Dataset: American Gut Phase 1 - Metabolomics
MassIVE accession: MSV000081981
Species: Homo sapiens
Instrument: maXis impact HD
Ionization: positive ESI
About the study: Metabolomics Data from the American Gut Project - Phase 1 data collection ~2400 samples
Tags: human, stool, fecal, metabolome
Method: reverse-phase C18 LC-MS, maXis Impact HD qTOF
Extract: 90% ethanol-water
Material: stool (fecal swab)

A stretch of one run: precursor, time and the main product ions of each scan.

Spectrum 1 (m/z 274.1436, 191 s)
Vs, > 50 %: 256.134, 274.142. S, 15–50 %: 159.067. M, 4–15 %: 136.078, 172.075, 196.112, 200.139, 228.139, 257.136. W, ≤ 4 %: 90.056, 118.069, 149.113, 212.050, 227.108.

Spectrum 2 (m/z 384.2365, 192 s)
Vs, > 50 %: 89.059, 133.085. S, 15–50 %: 124.080, 155.098, 177.111. M, 4–15 %: 80.053, 102.066, 103.036, 131.070, 134.088, 146.092, 168.107, 199.124, 221.139.

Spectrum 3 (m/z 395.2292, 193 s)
Vs, > 50 %: 89.058. S, 15–50 %: 103.038, 133.087, 144.077, 210.117, 393.207. M, 4–15 %: 131.071, 155.101, 166.083, 166.096, 173.078, 199.128, 272.127, 395.228.

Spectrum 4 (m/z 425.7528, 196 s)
Vs, > 50 %: 89.058, 133.085, 417.238. S, 15–50 %: 144.077, 147.066, 166.092, 177.110, 195.084, 210.118, 232.125, 395.230, 424.238. M, 4–15 %: 173.056, 373.228.

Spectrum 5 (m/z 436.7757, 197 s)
Vs, > 50 %: 89.059, 133.085, 177.112. S, 15–50 %: 199.126, 221.138, 435.219. M, 4–15 %: 102.065, 144.076, 155.096, 166.090, 188.105, 210.115, 265.164, 428.267.

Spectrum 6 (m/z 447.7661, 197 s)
Vs, > 50 %: 89.058, 133.085, 177.112. S, 15–50 %: 166.090, 188.104, 210.115, 221.138, 232.128, 439.254, 439.760. M, 4–15 %: 144.079, 254.141, 276.155, 347.175.

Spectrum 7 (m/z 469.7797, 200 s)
Vs, > 50 %: 89.059, 177.111, 461.264. S, 15–50 %: 133.087, 144.078, 166.089, 188.102, 210.116, 221.137, 232.130, 254.144, 458.790. M, 4–15 %: 102.068, 461.775.

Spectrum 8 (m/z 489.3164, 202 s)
Vs, > 50 %: 89.059, 133.085, 177.110, 483.284. S, 15–50 %: 144.076, 166.090, 178.115, 188.105, 210.115, 221.142, 254.140, 480.800, 483.780, 487.258.

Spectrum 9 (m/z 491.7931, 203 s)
Vs, > 50 %: 89.059, 133.086, 177.113, 193.049, 483.283, 483.781. S, 15–50 %: 144.076, 149.023, 166.090, 188.109, 199.127, 210.115, 232.131, 491.795.

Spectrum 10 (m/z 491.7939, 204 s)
Vs, > 50 %: 89.058. S, 15–50 %: 103.037, 133.084, 144.076, 155.102, 177.109, 188.106, 193.050, 210.115, 221.139, 232.127, 243.155, 480.803, 483.280.

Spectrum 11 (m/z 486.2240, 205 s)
Vs, > 50 %: 349.140. S, 15–50 %: 138.091, 168.066, 345.144, 350.139, 486.225. M, 4–15 %: 89.060, 103.038, 133.085, 182.080, 286.108, 289.119, 346.145. W, ≤ 4 %: 177.113.

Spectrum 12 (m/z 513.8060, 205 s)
Vs, > 50 %: 89.059, 133.085. S, 15–50 %: 144.077, 166.090, 177.110, 188.104, 210.114, 221.138, 232.128, 254.142, 503.318, 505.292, 505.794, 513.799.

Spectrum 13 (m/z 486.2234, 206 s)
Vs, > 50 %: 349.139. S, 15–50 %: 168.066, 345.144, 350.143, 486.227. M, 4–15 %: 89.058, 133.087, 138.090, 182.080, 289.119, 346.146. W, ≤ 4 %: 177.113, 213.105.

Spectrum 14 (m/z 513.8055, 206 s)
Vs, > 50 %: 89.060, 133.085, 254.143, 505.292, 505.798, 513.807. S, 15–50 %: 177.111, 188.103, 210.116, 221.140, 232.126, 276.157, 503.320, 511.184.

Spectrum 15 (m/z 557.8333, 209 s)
Vs, > 50 %: 89.059, 133.084, 557.836. S, 15–50 %: 177.113, 232.129, 254.141, 265.163, 317.706, 546.838, 547.344, 549.321, 549.823, 555.211, 555.357.

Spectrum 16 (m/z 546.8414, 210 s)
Vs, > 50 %: 89.059, 133.085. S, 15–50 %: 177.111, 188.103, 221.139, 545.288. M, 4–15 %: 102.066, 144.076, 166.090, 193.047, 210.115, 243.152, 254.140, 538.326.

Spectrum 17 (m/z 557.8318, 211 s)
Vs, > 50 %: 89.059, 133.085, 177.112, 549.320, 557.833. S, 15–50 %: 102.067, 155.101, 166.088, 188.100, 221.139, 232.131, 254.149, 546.840, 549.829.

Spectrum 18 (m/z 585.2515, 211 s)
Vs, > 50 %: 582.322, 582.824, 585.250. S, 15–50 %: 583.328. W, ≤ 4 %: 582.714.

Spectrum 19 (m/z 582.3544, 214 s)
Vs, > 50 %: 89.059, 133.085, 177.112. S, 15–50 %: 102.067, 155.099, 199.124, 221.138, 243.150. M, 4–15 %: 80.054, 87.041, 124.079, 265.165, 579.295, 580.307.

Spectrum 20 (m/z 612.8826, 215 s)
Vs, > 50 %: 344.171, 468.248, 611.343. S, 15–50 %: 89.059, 133.085, 177.112, 343.163, 469.249, 593.332, 594.331. M, 4–15 %: 166.089, 232.128, 301.154, 345.175.

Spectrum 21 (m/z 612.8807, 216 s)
Vs, > 50 %: 344.173, 468.248, 593.333, 611.343. S, 15–50 %: 89.059, 133.084, 177.112, 285.158, 343.165, 469.251, 594.334. M, 4–15 %: 301.155, 345.177, 466.232.

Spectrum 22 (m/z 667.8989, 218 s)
Vs, > 50 %: 667.898. S, 15–50 %: 89.059, 133.085, 177.113, 193.050, 237.074, 656.908, 657.411, 659.393, 665.423, 665.928. M, 4–15 %: 232.129, 276.157, 652.320.

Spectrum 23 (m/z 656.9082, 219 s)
Vs, > 50 %: 89.059, 133.086. S, 15–50 %: 177.109, 655.356, 656.908. M, 4–15 %: 87.045, 124.081, 155.097, 218.108, 221.138, 254.147, 295.688, 653.365, 654.264.

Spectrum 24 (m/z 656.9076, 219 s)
Vs, > 50 %: 89.059, 133.084. S, 15–50 %: 144.079, 177.111, 188.103, 243.152, 295.690, 655.361. M, 4–15 %: 131.070, 210.125, 221.137, 254.142, 309.186, 656.900.

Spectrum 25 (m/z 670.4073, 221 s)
Vs, > 50 %: 89.059, 133.082, 177.112. S, 15–50 %: 102.066, 131.071, 199.120, 221.135, 265.166, 309.187, 397.254, 667.365, 667.416, 667.907, 668.404.

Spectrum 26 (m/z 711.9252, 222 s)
Vs, > 50 %: 711.927. S, 15–50 %: 89.059, 133.083, 144.078, 166.091, 177.113, 254.142, 700.956, 703.419, 703.917, 706.752, 709.452, 709.974, 710.424.

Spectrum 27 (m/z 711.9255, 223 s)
Vs, > 50 %: 89.060, 133.084, 709.447, 711.922. S, 15–50 %: 177.113, 193.047, 703.915, 709.947. M, 4–15 %: 91.048, 417.850, 581.852, 700.929, 701.439, 710.352.

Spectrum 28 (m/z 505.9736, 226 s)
Vs, > 50 %: 89.059, 133.085, 177.112. S, 15–50 %: 80.054, 102.066, 124.081, 155.099, 188.101, 221.136. M, 4–15 %: 87.042, 144.078, 166.089, 168.108, 199.123.

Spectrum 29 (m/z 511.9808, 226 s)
Vs, > 50 %: 89.058, 133.086, 177.112. S, 15–50 %: 155.099, 166.092, 199.123, 215.129, 221.134. M, 4–15 %: 80.054, 168.105, 188.103, 232.126, 243.151, 265.161.

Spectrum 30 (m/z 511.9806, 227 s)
Vs, > 50 %: 89.059, 124.080, 133.085, 177.115, 221.136. S, 15–50 %: 90.062, 102.066, 144.077, 155.098, 166.091, 188.101, 201.114, 243.149, 281.097.

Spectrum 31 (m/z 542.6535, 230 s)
Vs, > 50 %: 89.059, 177.110, 188.107. S, 15–50 %: 87.045, 102.067, 133.083, 155.100, 175.098, 193.090, 199.123, 221.137. M, 4–15 %: 80.053, 212.133, 265.149.

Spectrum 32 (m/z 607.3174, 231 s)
Vs, > 50 %: 180.101, 607.323. S, 15–50 %: 257.127, 301.151, 303.132, 303.169, 317.152. M, 4–15 %: 159.100, 177.104, 212.125, 232.126, 259.141, 318.152, 605.278.

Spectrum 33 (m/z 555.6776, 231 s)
Vs, > 50 %: 89.058, 133.085, 177.112. S, 15–50 %: 87.044, 102.067, 144.077, 146.094, 166.087, 188.105, 221.141, 222.141, 254.140, 527.310, 553.296.

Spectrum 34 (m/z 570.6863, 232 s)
Vs, > 50 %: 89.059, 133.085, 177.111. S, 15–50 %: 80.052, 102.068, 155.100, 166.087, 175.095, 199.126, 210.114, 221.131, 243.153, 254.140, 353.211.

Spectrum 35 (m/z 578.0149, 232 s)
Vs, > 50 %: 89.058, 133.085, 177.112. S, 15–50 %: 87.044, 124.081, 144.077, 146.094, 159.095, 175.097, 186.117, 221.140, 265.141, 312.161, 575.316.

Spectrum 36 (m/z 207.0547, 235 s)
Vs, > 50 %: 179.058, 207.056. S, 15–50 %: 180.061. M, 4–15 %: 128.053, 129.045, 147.082, 149.061, 152.051, 173.021, 176.056.

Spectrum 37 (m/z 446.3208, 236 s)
Vs, > 50 %: 428.315. M, 4–15 %: 128.069, 145.182, 148.108, 180.098, 217.124, 219.053, 288.141, 304.132, 355.855, 426.303, 429.324, 430.329, 444.146.

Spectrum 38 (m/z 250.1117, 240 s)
Vs, > 50 %: 182.049, 250.110. M, 4–15 %: 134.045, 183.049, 190.122, 194.051, 207.049. W, ≤ 4 %: 112.038, 120.081, 137.067, 184.041, 209.157, 219.876, 225.963.

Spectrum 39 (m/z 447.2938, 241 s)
Vs, > 50 %: 447.292. M, 4–15 %: 428.314. W, ≤ 4 %: 145.088, 161.129, 216.128, 256.129, 277.115, 288.097, 305.181, 365.759, 410.840, 429.312, 430.325, 442.750.

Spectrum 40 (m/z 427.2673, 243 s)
Vs, > 50 %: 427.265. S, 15–50 %: 117.085, 175.134, 425.174. M, 4–15 %: 125.071, 129.096, 131.082, 204.108, 271.132, 271.173, 305.129, 321.203, 410.302, 425.736.

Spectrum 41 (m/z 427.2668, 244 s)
Vs, > 50 %: 427.264. S, 15–50 %: 425.178. M, 4–15 %: 117.090, 155.108, 166.091, 293.105, 305.141, 317.181, 336.125, 336.199, 366.155, 367.181, 407.252, 425.260.

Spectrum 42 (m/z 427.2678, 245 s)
Vs, > 50 %: 427.265. S, 15–50 %: 425.179. M, 4–15 %: 213.110, 353.183, 365.157, 367.159, 407.136, 425.298. W, ≤ 4 %: 96.042, 163.104, 265.131, 366.176, 395.244, 409.216.

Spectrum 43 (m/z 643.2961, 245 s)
Vs, > 50 %: 643.292. S, 15–50 %: 133.087. M, 4–15 %: 89.059, 195.097, 219.129, 254.144, 303.160, 305.153, 378.048, 419.097, 435.119, 478.299, 640.984, 641.320.

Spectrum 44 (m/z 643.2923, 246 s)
Vs, > 50 %: 643.293. S, 15–50 %: 232.129. M, 4–15 %: 140.960, 198.119, 218.098, 223.098, 244.124, 364.115, 468.188, 469.255, 575.755, 628.307, 640.334, 641.342.

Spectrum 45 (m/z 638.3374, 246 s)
Vs, > 50 %: 207.065, 638.328. S, 15–50 %: 158.100, 163.039, 208.069, 259.125, 468.238, 621.305, 635.360, 636.331. M, 4–15 %: 86.100, 255.155, 300.696, 635.293.

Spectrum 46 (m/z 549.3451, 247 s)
Vs, > 50 %: 299.174, 300.182, 549.342. S, 15–50 %: 393.213, 547.280, 547.336. M, 4–15 %: 210.118, 211.123, 301.190, 321.057, 370.191, 424.233, 425.269, 499.677.

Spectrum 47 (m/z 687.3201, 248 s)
Vs, > 50 %: 687.325. M, 4–15 %: 111.062, 149.095, 208.069, 275.125, 328.219, 371.183, 379.901, 381.883, 386.235, 391.178, 426.336, 527.292, 685.370.

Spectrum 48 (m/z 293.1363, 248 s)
Vs, > 50 %: 293.133. S, 15–50 %: 233.117. M, 4–15 %: 81.030, 116.074, 117.091, 123.116, 129.099, 183.067, 209.111, 226.034, 239.958, 266.047, 291.159, 291.225.

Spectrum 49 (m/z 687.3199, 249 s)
Vs, > 50 %: 687.320. S, 15–50 %: 416.750. M, 4–15 %: 126.088, 131.031, 164.048, 211.151, 223.065, 306.123, 355.007, 384.755, 638.241, 683.371, 684.357, 684.409.

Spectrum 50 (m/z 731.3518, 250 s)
Vs, > 50 %: 731.348. S, 15–50 %: 207.069. M, 4–15 %: 175.111, 187.111, 233.074, 284.160, 369.216, 425.364, 474.261, 495.116, 566.254, 648.391, 676.332, 676.982.

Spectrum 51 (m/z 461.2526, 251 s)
Vs, > 50 %: 461.256. S, 15–50 %: 389.202, 407.227, 425.233, 443.247. M, 4–15 %: 177.129, 209.131, 224.060, 229.082, 248.135, 265.121, 349.174, 379.227, 459.240.

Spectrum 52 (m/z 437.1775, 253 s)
Vs, > 50 %: 437.179. S, 15–50 %: 133.102, 175.115, 235.129, 236.138, 377.171, 378.178. M, 4–15 %: 131.083, 141.071, 158.104, 247.185, 275.142, 317.144, 378.146.

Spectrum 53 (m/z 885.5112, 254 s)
Vs, > 50 %: 885.511. S, 15–50 %: 343.166, 635.342, 636.351, 883.502. M, 4–15 %: 233.170, 363.198, 377.207, 485.283, 508.245, 517.314, 561.305, 760.434, 761.438.

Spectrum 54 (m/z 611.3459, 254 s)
Vs, > 50 %: 168.102, 293.186, 611.348. S, 15–50 %: 150.092, 275.176, 294.186. M, 4–15 %: 120.080, 151.093, 180.101, 233.161, 351.204, 590.303, 593.352, 609.327.

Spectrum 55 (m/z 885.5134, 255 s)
Vs, > 50 %: 885.518. S, 15–50 %: 343.162, 635.345, 636.356, 760.420, 883.511. M, 4–15 %: 107.049, 172.100, 211.113, 325.156, 510.256, 511.267, 634.341, 762.439.

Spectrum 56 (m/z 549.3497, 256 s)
Vs, > 50 %: 299.176, 300.183, 549.344. S, 15–50 %: 225.136, 271.141, 425.258, 547.328. M, 4–15 %: 226.145, 255.148, 284.100, 301.187, 422.251, 531.306, 546.257.

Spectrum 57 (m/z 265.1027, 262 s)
Vs, > 50 %: 265.102. M, 4–15 %: 116.960, 123.116, 159.085, 167.936, 170.073, 201.079, 207.152, 219.050, 263.157, 263.238.

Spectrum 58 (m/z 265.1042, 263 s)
Vs, > 50 %: 265.105. M, 4–15 %: 81.035, 120.077, 125.130, 129.102, 177.140, 184.062, 195.108, 213.076, 219.100, 229.921, 233.078, 238.106, 242.066.

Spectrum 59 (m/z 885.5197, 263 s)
Vs, > 50 %: 885.512. S, 15–50 %: 343.163, 635.339, 760.433, 761.432, 883.490. M, 4–15 %: 267.033, 295.195, 344.169, 510.259, 633.325, 634.335, 636.348, 857.716.

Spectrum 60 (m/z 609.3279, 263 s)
Vs, > 50 %: 484.242, 485.245, 609.330. S, 15–50 %: 89.061, 317.154, 318.152, 331.165, 409.240. M, 4–15 %: 115.956, 221.091, 258.132, 259.137, 389.125, 571.372.

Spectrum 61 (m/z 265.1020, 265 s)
Vs, > 50 %: 265.104. M, 4–15 %: 124.965, 128.047, 129.101, 150.094, 205.051, 215.213, 222.064, 222.118, 225.047, 225.119, 225.145, 253.088, 257.223.

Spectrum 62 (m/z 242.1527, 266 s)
Vs, > 50 %: 242.154. S, 15–50 %: 159.066. M, 4–15 %: 113.058, 135.118, 140.139, 154.062, 168.080, 172.075, 184.076, 185.080, 186.091, 200.094, 218.076, 223.165.

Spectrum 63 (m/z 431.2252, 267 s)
Vs, > 50 %: 431.227. S, 15–50 %: 86.095, 163.110. M, 4–15 %: 146.060, 146.130, 170.096, 184.108, 236.210, 247.211, 286.347, 297.173, 309.128, 412.322, 414.288.

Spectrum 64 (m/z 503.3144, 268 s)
Vs, > 50 %: 503.320. S, 15–50 %: 145.096, 485.301. M, 4–15 %: 119.087, 159.112, 191.180, 209.146, 333.204, 336.211, 427.232, 441.204, 450.856, 457.380, 469.271.

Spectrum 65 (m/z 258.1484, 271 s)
Vs, > 50 %: 258.148. S, 15–50 %: 184.074. M, 4–15 %: 146.054, 159.071, 174.053, 183.067, 186.057, 198.094, 198.183, 199.094. W, ≤ 4 %: 81.070, 99.082, 115.055, 185.081.

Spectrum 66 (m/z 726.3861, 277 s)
Vs, > 50 %: 272.147, 309.118, 311.112, 344.170, 584.285, 599.293. S, 15–50 %: 321.210, 325.163, 326.156, 416.202, 583.290, 601.279, 709.370, 724.375.

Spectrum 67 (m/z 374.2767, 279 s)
Vs, > 50 %: 355.262. S, 15–50 %: 356.263. M, 4–15 %: 121.100, 132.091, 159.112, 185.138, 239.176, 245.151, 259.169, 273.217, 299.189, 337.254, 355.652, 374.274.

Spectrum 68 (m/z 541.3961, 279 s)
Vs, > 50 %: 117.089, 175.135. S, 15–50 %: 233.181. M, 4–15 %: 86.095, 121.078, 148.058, 158.098, 201.172, 271.152, 349.268, 357.196, 379.341, 494.824, 541.398.

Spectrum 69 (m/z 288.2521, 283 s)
Vs, > 50 %: 288.254. S, 15–50 %: 88.075, 109.067. M, 4–15 %: 97.062, 103.938, 111.118, 123.085, 126.042, 151.146, 183.112, 185.155, 188.116, 242.247, 270.248.

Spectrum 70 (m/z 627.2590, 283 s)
Vs, > 50 %: 624.036. S, 15–50 %: 345.177, 595.341, 623.030. M, 4–15 %: 133.083, 166.081, 261.105, 287.949, 344.174, 365.092, 459.145, 567.213, 592.319, 625.241.

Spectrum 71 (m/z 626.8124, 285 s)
Vs, > 50 %: 623.032, 624.030. S, 15–50 %: 345.179, 470.267, 595.343, 625.042, 625.242. M, 4–15 %: 285.161, 299.257, 331.952, 344.170, 517.159, 583.298, 593.337.

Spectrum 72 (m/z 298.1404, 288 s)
Vs, > 50 %: 298.142. M, 4–15 %: 107.085, 135.084, 135.969, 153.874, 166.832, 169.043, 173.133, 177.123, 211.130, 227.012, 272.897, 279.227, 281.191.

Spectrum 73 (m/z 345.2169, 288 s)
Vs, > 50 %: 345.218. S, 15–50 %: 146.057, 284.197, 285.197. M, 4–15 %: 131.084, 147.060, 160.070, 185.082, 201.069, 206.067, 207.069, 216.070, 219.078, 286.203.

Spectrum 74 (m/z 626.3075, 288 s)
Vs, > 50 %: 623.031. S, 15–50 %: 624.031. M, 4–15 %: 204.968, 245.936, 246.920, 247.931, 274.934, 345.178, 455.976, 470.271, 541.006, 595.346, 622.026. W, ≤ 4 %: 212.915.

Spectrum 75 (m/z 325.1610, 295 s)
Vs, > 50 %: 325.163. S, 15–50 %: 263.162, 265.142, 323.178. M, 4–15 %: 107.046, 160.124, 178.912, 200.168, 251.006, 265.171, 287.193, 291.204, 310.972, 311.185.

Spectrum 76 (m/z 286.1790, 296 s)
Vs, > 50 %: 286.179. S, 15–50 %: 196.074. M, 4–15 %: 146.058, 158.057, 159.066, 160.073, 162.054, 172.075, 173.077, 175.061, 184.076, 197.079, 268.172, 284.162.

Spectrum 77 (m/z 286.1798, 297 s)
Vs, > 50 %: 286.178. M, 4–15 %: 158.059, 159.066, 160.077, 162.052, 174.054, 184.073, 185.080, 196.073, 197.077, 212.106, 224.106, 268.165, 284.164.

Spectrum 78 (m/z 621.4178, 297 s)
Vs, > 50 %: 540.003, 621.421. S, 15–50 %: 245.935, 246.921, 247.932, 269.937, 289.943, 331.954, 393.966, 413.973, 455.988, 475.993, 477.989, 558.020.

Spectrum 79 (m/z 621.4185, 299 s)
Vs, > 50 %: 540.005, 621.420. S, 15–50 %: 245.938, 247.931, 287.946, 289.942, 331.952, 393.971, 413.976, 475.991, 477.987, 558.016. M, 4–15 %: 243.941, 455.987.

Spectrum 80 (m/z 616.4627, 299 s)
Vs, > 50 %: 117.090, 245.937, 599.437, 616.466. S, 15–50 %: 175.127, 247.934, 290.928, 331.952, 349.966, 455.985, 475.996, 477.983, 540.007, 558.020.

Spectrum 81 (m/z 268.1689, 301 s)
Vs, > 50 %: 268.169. S, 15–50 %: 183.064, 184.073, 210.090, 211.098. M, 4–15 %: 159.066, 185.084, 196.072, 198.088, 212.109, 225.111. W, ≤ 4 %: 135.113, 170.096, 181.095.

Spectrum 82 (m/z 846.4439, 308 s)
Vs, > 50 %: 119.084, 415.211, 416.215. S, 15–50 %: 135.081, 281.137, 432.242, 437.193. M, 4–15 %: 120.090, 147.063, 282.139, 415.148, 417.219, 433.233. W, ≤ 4 %: 285.241.

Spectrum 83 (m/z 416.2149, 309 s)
Vs, > 50 %: 119.085. M, 4–15 %: 120.087, 135.080. W, ≤ 4 %: 416.215.

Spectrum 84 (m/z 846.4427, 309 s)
Vs, > 50 %: 119.084, 415.211. S, 15–50 %: 135.080, 281.136, 416.214, 432.237, 437.193. M, 4–15 %: 120.087, 129.053, 147.067, 417.225, 433.245. W, ≤ 4 %: 438.194.

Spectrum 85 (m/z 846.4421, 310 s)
Vs, > 50 %: 119.085, 415.211. S, 15–50 %: 135.080, 416.215, 432.236, 437.194. M, 4–15 %: 120.087, 133.063, 147.066, 281.135, 417.213, 433.237. W, ≤ 4 %: 127.039, 136.081.

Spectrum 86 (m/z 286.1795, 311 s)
Vs, > 50 %: 286.180. M, 4–15 %: 106.085, 172.077, 183.067, 184.075, 198.091. W, ≤ 4 %: 88.074, 109.102, 158.058, 159.069, 162.053, 176.068, 185.080, 227.202.

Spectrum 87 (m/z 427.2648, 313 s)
Vs, > 50 %: 285.243. S, 15–50 %: 286.244. M, 4–15 %: 254.250, 365.207, 408.250, 409.250, 427.261. W, ≤ 4 %: 216.061.

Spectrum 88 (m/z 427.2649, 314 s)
Vs, > 50 %: 285.242. S, 15–50 %: 286.247, 408.253. M, 4–15 %: 254.245, 365.210, 427.264. W, ≤ 4 %: 409.254.

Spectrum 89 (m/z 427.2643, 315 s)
Vs, > 50 %: 285.242. S, 15–50 %: 286.245, 408.250. M, 4–15 %: 216.062, 254.246, 365.207, 409.250, 427.266. W, ≤ 4 %: 287.251.

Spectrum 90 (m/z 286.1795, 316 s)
Vs, > 50 %: 286.180. M, 4–15 %: 183.068, 184.075, 198.091. W, ≤ 4 %: 146.060, 158.058, 160.073, 172.074, 185.079, 188.069, 199.097, 212.106, 226.119, 268.169.

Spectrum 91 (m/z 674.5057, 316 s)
Vs, > 50 %: 674.499. S, 15–50 %: 99.079, 117.086, 118.100, 131.067, 183.172, 235.127, 291.217, 357.146, 358.151, 363.715, 439.070, 517.301, 657.478.
